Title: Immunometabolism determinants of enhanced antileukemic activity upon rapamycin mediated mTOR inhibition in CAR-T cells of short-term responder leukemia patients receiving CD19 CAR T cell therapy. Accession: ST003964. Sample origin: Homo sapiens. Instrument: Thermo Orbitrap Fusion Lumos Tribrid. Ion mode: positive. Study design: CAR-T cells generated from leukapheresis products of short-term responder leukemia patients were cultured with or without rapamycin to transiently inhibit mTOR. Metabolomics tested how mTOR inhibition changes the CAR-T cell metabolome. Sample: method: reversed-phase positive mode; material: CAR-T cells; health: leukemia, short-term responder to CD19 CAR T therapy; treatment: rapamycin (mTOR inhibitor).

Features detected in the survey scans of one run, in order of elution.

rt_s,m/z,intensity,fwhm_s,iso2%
781,249.185,5.7e5,35,-
781,337.237,2.9e5,10,-
781,263.201,2.9e5,23,-
781,617.350,2.8e5,12,-
782,558.421,1.1e6,6,-
782,432.238,7.2e5,4,-
782,304.300,7.1e5,4,-
782,307.153,6.0e5,10,-
782,121.065,4.0e5,4,-
782,475.252,2.8e5,17,-
782,409.162,1.6e6,4,-
783,479.262,3.7e5,63,-
783,539.320,2.9e5,14,-
784,432.259,4.8e5,64,-
784,265.105,3.5e5,9,-
784,415.212,3.3e5,4,-
784,647.325,3.0e5,15,-
784,485.273,6.0e5,166,-
784,412.321,5.0e5,2,-
784,399.237,3.9e5,55,-
784,553.299,3.5e5,79,-
784,534.327,2.9e5,7,-
785,525.267,3.0e5,39,-
785,226.123,8.3e5,4,-
786,241.180,4.6e5,24,-
787,269.211,1.5e6,6,-
787,177.055,7.3e5,4,-
787,149.023,1.2e6,4,-
787,285.206,1.1e6,20,-
787,223.096,4.1e5,4,-
788,263.164,9.5e5,6,-
788,449.149,7.7e5,11,-
788,321.205,4.6e5,43,-
788,391.210,3.2e5,4,-
788,217.122,3.1e5,7,-
788,113.017,2.9e5,16,-
789,242.212,8.7e5,7,-
789,277.179,7.1e5,11,-
789,277.216,4.0e5,6,-
789,437.254,4.0e5,87,-
789,404.228,3.5e5,19,-
790,569.293,4.1e5,97,-
790,155.070,3.4e5,73,-
790,550.322,2.9e5,22,-
790,341.232,4.7e5,12,-
790,272.258,4.5e5,4,-
790,556.405,4.2e5,4,-
790,363.216,3.6e5,43,-
790,629.314,3.0e5,14,-
790,253.216,2.9e5,30,-
791,617.350,3.0e5,6,-
792,543.314,3.5e5,48,-
792,415.232,3.4e5,37,-
792,581.330,2.8e5,11,-
792,449.348,6.3e5,4,-
792,426.218,3.4e5,17,-
792,537.267,3.0e5,35,-
792,313.201,3.0e5,49,-
793,768.537,7.1e5,2,-
793,539.283,6.3e5,136,-
793,414.215,3.8e5,2,-
793,437.194,3.1e5,3,-
793,279.121,2.9e5,49,-
794,415.212,1.6e6,4,-
794,300.253,3.2e5,6,-
794,377.233,2.8e5,5,-
794,403.232,2.8e5,4,-
794,272.222,4.0e5,8,-
794,191.180,3.8e5,6,-
795,333.167,8.8e5,5,-
795,276.193,8.0e5,4,-
795,171.138,6.6e5,4,-
795,237.112,5.7e5,6,-
795,329.005,2.0e6,6,-
795,331.002,7.1e5,6,-
795,219.174,3.9e5,13,-
795,419.241,3.4e5,5,-
795,422.275,3.2e5,24,-
795,251.000,3.1e5,4,-
795,409.184,2.9e5,7,-
796,267.122,1.1e6,5,-
796,423.274,3.5e5,15,-
796,416.264,3.2e5,41,-
796,397.258,3.1e5,4,-
796,571.272,2.9e5,44,-
797,414.285,4.7e5,2,-
797,233.154,3.4e5,21,-
797,526.286,4.2e5,7,-
797,333.205,3.5e5,38,-
797,460.291,3.5e5,32,-
797,525.267,3.1e5,14,-
797,627.335,3.0e5,15,-
797,136.112,2.8e5,8,-
798,269.211,1.3e6,6,-
798,216.138,5.3e5,3,-
798,474.270,3.3e5,6,-
798,629.314,3.1e5,6,-
798,595.309,2.8e5,9,-
799,417.210,3.8e5,90,-
799,137.060,2.8e5,24,-
799,297.132,6.8e5,48,-
800,515.246,6.4e5,141,-
800,573.288,6.0e5,53,-
800,631.330,4.5e5,57,-
800,395.168,4.2e5,30,-
800,510.291,4.0e5,88,-
800,374.254,3.5e5,64,-
800,393.189,3.4e5,9,-
800,183.138,3.4e5,20,-
800,800.577,3.3e5,7,-
800,462.306,3.1e5,4,-
800,392.264,2.8e5,10,-
800,616.463,1.1e6,7,-
800,497.273,6.5e5,168,-
800,399.238,4.6e5,45,-
800,647.325,2.8e5,7,-
801,615.335,4.7e5,54,-
801,465.246,4.7e5,98,-
802,283.190,1.7e6,6,-
802,305.174,4.8e5,11,-
802,300.217,4.0e5,4,-
802,539.320,3.7e5,36,-
803,452.249,7.9e5,11,-
803,448.165,6.8e5,4,-
803,279.195,4.9e5,78,-
803,348.238,3.0e5,9,-
803,328.248,4.6e5,24,-
803,421.259,3.5e5,26,-
803,244.154,2.8e5,15,-
804,281.211,5.4e5,53,-
804,453.247,4.6e5,106,-
804,337.200,4.4e5,94,-
804,457.204,4.2e5,41,-
804,555.315,4.1e5,85,-
805,221.190,3.8e5,8,-
805,629.351,3.0e5,4,-
805,402.358,4.8e5,3,-
805,613.320,3.8e5,86,-
805,155.070,2.8e5,4,-
805,343.211,2.8e5,9,-
805,377.231,2.8e5,5,-
806,337.236,1.1e6,9,-
806,332.331,1.0e6,4,-
807,331.131,1.7e6,4,-
807,404.220,1.7e6,4,-
807,281.138,1.3e6,6,-
807,279.232,1.2e6,6,-
807,135.080,8.9e5,7,-
808,453.168,7.8e5,4,-
808,459.257,4.1e5,67,-
808,299.222,3.7e5,3,-
808,338.239,3.4e5,4,-
808,585.288,3.3e5,39,-
808,107.085,3.1e5,11,-
808,527.284,3.0e5,23,-
808,376.197,2.8e5,13,-
808,614.447,2.8e5,3,-
808,411.273,3.1e5,9,-
808,595.310,3.1e5,5,-
808,353.269,2.8e5,12,-
809,284.331,4.3e5,3,-
809,379.211,4.3e5,92,-
809,469.279,3.3e5,17,-
809,349.237,3.3e5,16,-
810,235.133,8.6e5,10,-
810,418.280,3.5e5,30,-
810,448.291,3.4e5,31,-
810,400.342,3.1e5,2,-
810,336.223,3.0e5,6,-
810,307.226,4.3e5,28,-
810,186.185,4.1e5,3,-
811,313.238,1.3e6,8,-
811,330.264,6.2e5,31,-
811,338.217,2.8e5,4,-
811,267.232,7.9e5,6,-
812,191.143,9.3e5,4,-
812,243.195,4.3e5,28,-
812,256.227,5.8e5,6,-
812,231.211,3.9e5,5,-
812,249.221,3.6e5,6,-
812,346.259,3.1e5,7,-
812,474.270,2.8e5,7,-
813,534.255,4.3e5,3,-
813,489.230,3.6e5,59,-
813,233.154,3.6e5,19,-
813,221.190,3.4e5,8,-
814,360.238,5.4e5,43,-
814,315.180,3.2e5,33,-
814,172.170,6.0e5,3,-
814,263.201,3.3e5,26,-
815,225.185,3.3e5,34,-
816,409.258,6.3e5,56,-
816,151.148,3.5e5,12,-
816,207.102,3.0e5,17,-
816,453.284,3.0e5,19,-
816,203.143,2.8e5,6,-
816,265.180,8.0e5,7,-
816,355.070,6.5e5,5,-
816,391.247,5.6e5,16,-
816,523.289,5.0e5,65,-
